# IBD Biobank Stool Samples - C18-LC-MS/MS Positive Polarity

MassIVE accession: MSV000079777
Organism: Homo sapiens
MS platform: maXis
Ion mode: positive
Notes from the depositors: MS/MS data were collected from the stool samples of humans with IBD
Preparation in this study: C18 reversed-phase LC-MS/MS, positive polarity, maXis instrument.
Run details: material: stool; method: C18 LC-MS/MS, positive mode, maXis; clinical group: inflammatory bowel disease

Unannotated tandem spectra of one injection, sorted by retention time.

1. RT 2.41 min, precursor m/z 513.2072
129.0771; 50
157.1034; 170
167.0485; 73
169.1013; 84
173.0963; 48
184.0736; 44
185.0930; 195
212.0620; 51
215.0987; 999
216.1008; 110
225.0821; 76
253.0702; 80
295.0734; 242
296.0774; 43
299.1153; 131
312.0961; 80
329.1187; 112

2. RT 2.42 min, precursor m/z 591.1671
129.0416; 117
130.0399; 195
132.0549; 88
136.0498; 74
141.0760; 61
153.0732; 90
159.0580; 70
171.0427; 82
171.0803; 95
181.0606; 67
187.0518; 87
199.0701; 163
201.0840; 127
203.0640; 999
204.0650; 117
214.0771; 86
217.0421; 59
243.0523; 114
244.0817; 108
260.0898; 488
261.0930; 80
272.0714; 134
286.0854; 164
288.0798; 388
289.0807; 103
304.0938; 265
389.1086; 106
573.1597; 65

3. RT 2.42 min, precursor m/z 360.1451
102.0351; 478
110.0481; 439
120.0588; 223
129.0786; 295
130.0394; 225
132.0753; 290
136.0477; 264
141.0748; 183
143.0907; 271
148.0616; 134
152.0769; 125
156.0714; 282
159.0620; 156
173.0975; 152
183.0772; 519
185.1292; 302
188.0178; 164
197.0901; 879
198.0920; 172
201.0849; 999
202.0883; 152
215.0984; 591
225.0805; 254
229.0760; 444
242.1035; 129
243.0889; 849
255.0607; 168
261.0983; 127

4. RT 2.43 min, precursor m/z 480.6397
99.0332; 84
101.0834; 61
110.0455; 110
120.0551; 83
129.0735; 394
130.0364; 94
130.0768; 66
132.0513; 179
136.0463; 114
153.0686; 80
159.0571; 311
169.0977; 60
170.0236; 115
171.0741; 105
173.0563; 58
173.0902; 176
187.0443; 295
201.0809; 73
215.0923; 999
216.0966; 70
230.0782; 247
231.0804; 54
258.0676; 102
260.0485; 59
269.1044; 71
298.0885; 110
315.0993; 73
361.0564; 53

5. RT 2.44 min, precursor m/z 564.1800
110.0462; 79
136.0456; 229
187.0664; 999
187.1031; 572
188.0704; 74
188.1060; 74
215.0918; 264
216.0953; 40
233.0756; 41
350.0956; 183

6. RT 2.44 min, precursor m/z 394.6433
103.0316; 130
110.0487; 154
112.0618; 131
120.0541; 818
121.0568; 150
129.0371; 194
129.0741; 581
136.0455; 420
138.0602; 351
155.0839; 281
166.0488; 218
171.0403; 246
173.0907; 164
182.0894; 981
183.0730; 999
186.0502; 211
192.0585; 148
195.0705; 163
197.0860; 167
200.0947; 423
201.0800; 200
209.0467; 140
210.0788; 244
226.0709; 327
237.0720; 260
244.0749; 137
339.1315; 150
393.1255; 531

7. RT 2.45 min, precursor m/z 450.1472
101.0491; 325
110.0458; 250
120.0552; 371
127.0581; 500
129.0737; 999
132.0730; 736
136.0449; 617
141.0712; 290
155.0468; 852
157.0975; 433
173.0890; 382
183.0702; 202
185.0893; 270
187.1040; 236
195.0681; 348
199.0634; 346
201.0796; 379
213.0783; 267
227.0534; 488
240.0818; 429
258.0524; 285
263.0825; 269
266.0565; 353
284.0612; 482
315.0966; 353
355.0847; 254
395.0720; 327
412.0940; 244

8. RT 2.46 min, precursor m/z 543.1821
110.0535; 311
195.0564; 145
237.0962; 52
279.0901; 999
280.0926; 132
306.0713; 40
324.0797; 66
336.1491; 193
393.1624; 40
439.0880; 191
440.0896; 42
482.1226; 59
510.1134; 103

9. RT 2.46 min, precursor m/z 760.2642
101.0545; 303
131.0602; 95
159.0512; 275
176.0746; 76
197.0970; 74
200.0710; 104
214.1215; 88
242.1125; 80
244.0539; 62
259.0970; 61
286.0949; 141
287.0897; 999
288.0916; 147
329.1290; 80
357.1216; 114
372.1656; 65
397.1103; 137
400.1541; 228
414.1324; 86
457.1687; 130
474.1789; 243
554.1689; 82
572.1766; 150
602.2211; 92
625.1946; 69
643.2028; 130
644.2063; 70
760.2650; 210

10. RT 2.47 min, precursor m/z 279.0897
103.0375; 245
120.0617; 999
121.0645; 117

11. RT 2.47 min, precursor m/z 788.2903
129.0826; 193
169.1096; 345
173.0654; 218
186.0585; 310
197.0960; 411
201.0882; 276
228.0972; 194
229.1141; 162
244.0899; 173
254.1093; 212
272.1133; 166
281.1146; 208
282.1005; 193
284.1170; 208
299.1277; 427
300.1329; 201
316.1363; 999
403.1524; 302
420.1274; 202
437.1465; 257
438.1288; 333
445.1707; 216
455.1492; 165
456.1401; 194
473.1602; 225
474.1624; 264
770.2870; 312
788.2870; 876

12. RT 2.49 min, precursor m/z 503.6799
112.0701; 390
117.0487; 625
120.0632; 670
127.0322; 300
136.0556; 246
145.0394; 999
171.0513; 290
172.0471; 283
183.0852; 220
188.0770; 239
199.0792; 632
201.0943; 269
216.0655; 212
221.0957; 415
227.0701; 756
229.0848; 430
231.0783; 238
245.0835; 225
259.0673; 368
287.1084; 915
304.1312; 254
326.1206; 224
344.1313; 895
384.1347; 246
400.1490; 210
405.1654; 239
483.1848; 278
500.2096; 637

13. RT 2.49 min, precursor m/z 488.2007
101.0550; 234
102.0392; 99
110.0551; 103
120.0632; 126
129.0824; 143
132.0827; 271
136.0557; 110
138.0699; 187
147.0547; 102
156.0776; 138
159.0674; 98
173.1028; 188
183.0867; 758
184.0891; 128
187.0798; 90
197.0995; 433
201.0940; 999
202.0970; 145
211.0768; 205
215.1073; 320
228.0994; 136
229.0847; 163
229.1189; 125
242.1144; 864
243.0988; 926
244.1014; 136
260.1221; 161
339.1183; 124

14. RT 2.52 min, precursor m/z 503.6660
110.0510; 249
120.0588; 441
129.0789; 599
132.0785; 294
136.0513; 399
145.0345; 399
156.0503; 357
159.0638; 457
171.0469; 255
171.0836; 345
187.0730; 259
187.1109; 297
197.0941; 334
199.0726; 554
200.1079; 248
201.0879; 999
215.1018; 425
217.0811; 281
226.0786; 339
227.0634; 390
229.0793; 644
243.0907; 277
244.0880; 263
247.0704; 250
259.0533; 346
287.0991; 258
344.1223; 568
500.1956; 331

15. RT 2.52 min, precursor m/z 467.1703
102.0378; 90
110.0523; 125
120.0601; 999
129.0799; 159
136.0516; 172
143.0933; 79
159.0641; 100
159.0848; 70
169.1033; 79
173.0612; 72
176.0763; 627
185.0945; 62
186.0575; 167
187.1119; 601
188.0386; 63
188.1110; 92
197.0946; 126
207.0767; 78
215.1015; 232
219.0962; 208
221.0902; 603
222.0919; 82
225.0819; 69
229.1158; 78
231.0727; 450
249.0799; 270
250.0799; 65
344.1361; 63

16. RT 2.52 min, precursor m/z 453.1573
110.0526; 284
120.0596; 999
127.0283; 129
127.0643; 104
129.0792; 454
130.0411; 124
132.0562; 101
136.0525; 216
141.0401; 129
155.0548; 141
156.0515; 108
157.0681; 132
159.0649; 98
161.0637; 123
166.0315; 167
166.0567; 119
171.0458; 115
173.1009; 109
189.0551; 172
201.0899; 142
203.0699; 212
207.0763; 280
215.1043; 145
223.0695; 145
229.1148; 105
234.0809; 108
235.0669; 253
265.1075; 216

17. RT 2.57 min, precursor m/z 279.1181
103.0344; 214
120.0582; 999
121.0610; 123

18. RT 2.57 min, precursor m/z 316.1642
132.0766; 72
157.1038; 999
158.1064; 102
185.0926; 64
245.1398; 100

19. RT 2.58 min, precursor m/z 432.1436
110.0507; 345
117.0801; 797
120.0574; 282
125.0483; 215
129.0774; 218
130.0410; 280
132.0562; 288
136.0501; 485
139.0229; 270
157.0310; 309
159.0607; 633
161.0612; 249
173.0962; 967
183.0771; 304
187.0506; 395
187.1079; 290
188.0347; 999
189.0478; 232
194.0444; 440
200.1041; 230
201.0846; 496
205.0593; 323
211.0687; 384
228.0909; 730
270.0731; 583
288.0796; 306
315.0854; 744
316.0727; 346

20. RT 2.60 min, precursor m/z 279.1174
103.0341; 231
120.0575; 999
121.0604; 134

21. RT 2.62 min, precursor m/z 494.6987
120.0585; 51
128.0824; 52
129.0786; 418
136.0502; 46
159.0834; 156
173.0968; 999
174.0994; 75
187.0731; 57
188.0370; 163
195.0765; 46
197.0934; 58
201.0871; 132
203.1015; 52
205.0603; 88
226.0774; 111
242.1053; 92
244.0846; 118
306.0889; 73
327.1072; 45
345.1138; 81
440.1722; 59
458.1764; 118

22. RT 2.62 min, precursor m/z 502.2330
110.0510; 114
120.0588; 131
129.0785; 243
143.0915; 203
155.0897; 284
159.0484; 243
171.0812; 599
173.0966; 991
183.0795; 137
185.1304; 288
201.0860; 442
212.1010; 397
213.1196; 131
225.0841; 118
226.1151; 246
228.0932; 265
231.1288; 303
240.0906; 310
254.1039; 999
255.1056; 129
263.0909; 473
272.1121; 637
273.1140; 142
325.1645; 595
326.1661; 164
343.1709; 176
353.1517; 327
371.1600; 254

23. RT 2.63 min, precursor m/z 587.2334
101.0523; 383
118.0648; 238
120.0585; 335
129.0403; 180
129.0793; 258
136.0497; 277
158.0622; 182
159.0619; 217
169.1025; 236
171.0805; 180
183.0796; 710
187.0736; 216
197.0918; 495
201.0867; 923
202.0901; 204
211.0684; 555
214.1174; 465
215.1009; 253
228.0935; 292
229.0764; 565
229.1121; 608
230.1145; 188
286.0856; 290
329.1262; 228
339.1041; 999
341.1548; 466
357.1124; 880
358.1101; 212

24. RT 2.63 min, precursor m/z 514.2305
120.0587; 65
129.0781; 61
136.0507; 207
169.0658; 49
171.0823; 41
187.0740; 999
187.1089; 132
188.0761; 93
197.0927; 215
211.1064; 50
215.0992; 129
223.0684; 51
229.1128; 66
300.1378; 104
310.1553; 45

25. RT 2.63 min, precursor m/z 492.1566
104.0354; 109
110.0508; 113
120.0583; 338
128.0853; 115
129.0786; 538
136.0509; 388
143.0916; 127
155.0536; 81
159.0622; 229
159.0835; 331
173.0970; 999
174.0992; 99
187.0734; 115
188.0375; 283
197.0912; 115
201.0861; 331
205.0597; 189
209.0533; 111
214.1162; 103
215.0991; 189
226.0782; 107
229.1140; 106
242.1047; 122
244.0845; 169
277.0674; 93
306.0877; 162
355.0962; 96
458.1768; 124

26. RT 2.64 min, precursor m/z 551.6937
102.0353; 200
118.0632; 386
120.0586; 396
127.0627; 330
129.0778; 651
136.0506; 436
155.0535; 518
171.0810; 176
183.0796; 801
183.1151; 825
185.0585; 302
199.0714; 436
211.1057; 629
215.1011; 239
216.0972; 200
227.0617; 511
229.0764; 999
230.0776; 189
256.0828; 186
259.0490; 161
284.0717; 508
298.1215; 254
356.0800; 346
358.1454; 277
398.2055; 249
413.0922; 222
415.1598; 157
426.1920; 333

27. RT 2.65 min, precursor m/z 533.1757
110.0519; 52
120.0587; 344
127.0256; 77
129.0780; 117
131.0570; 42
136.0497; 82
141.0766; 42
144.0497; 151
172.0396; 380
173.0973; 153
183.0796; 94
197.0927; 44
201.0865; 324
203.1010; 45
214.0565; 87
215.1000; 999
216.1025; 153
217.1031; 46
229.0768; 115
240.0918; 54
242.1074; 45
252.0879; 46
260.0565; 182
270.0964; 79
287.0863; 82
302.0579; 82
319.0823; 255
320.0831; 47

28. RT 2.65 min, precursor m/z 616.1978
120.0584; 97
129.0783; 88
130.0406; 93
132.0559; 76
136.0503; 180
155.0531; 264
157.0695; 50
159.0601; 93
171.0807; 69
187.0500; 89
187.0733; 66
199.0712; 51
200.1034; 62
201.0847; 67
215.1010; 49
216.0729; 112
219.0575; 52
229.1123; 51
244.0629; 196
245.0696; 92
249.1139; 53
272.1111; 999
273.1134; 158
316.0906; 120
345.0908; 51
355.1322; 61
373.1388; 186
598.1880; 74

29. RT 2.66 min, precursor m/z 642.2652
120.0578; 444
129.0782; 277
136.0520; 348
159.0612; 242
173.0971; 160
187.0735; 490
187.1070; 154
197.0942; 227
199.0725; 155
201.0846; 444
214.1146; 305
215.0991; 396
225.0831; 206
242.1043; 361
243.1017; 197
284.1498; 162
311.1129; 215
324.0932; 164
325.1281; 450
326.1155; 198
329.1250; 154
343.1349; 538
344.1208; 509
345.1216; 157
438.1872; 310
441.1537; 999
442.1596; 277
456.1966; 184

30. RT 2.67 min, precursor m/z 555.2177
120.0590; 56
129.0801; 55
136.0517; 51
155.0535; 53
183.1174; 67
227.0620; 74
229.1149; 999
230.1171; 126
240.0908; 45
284.0735; 84
355.1001; 83
395.0898; 50
412.1105; 58
541.1682; 52
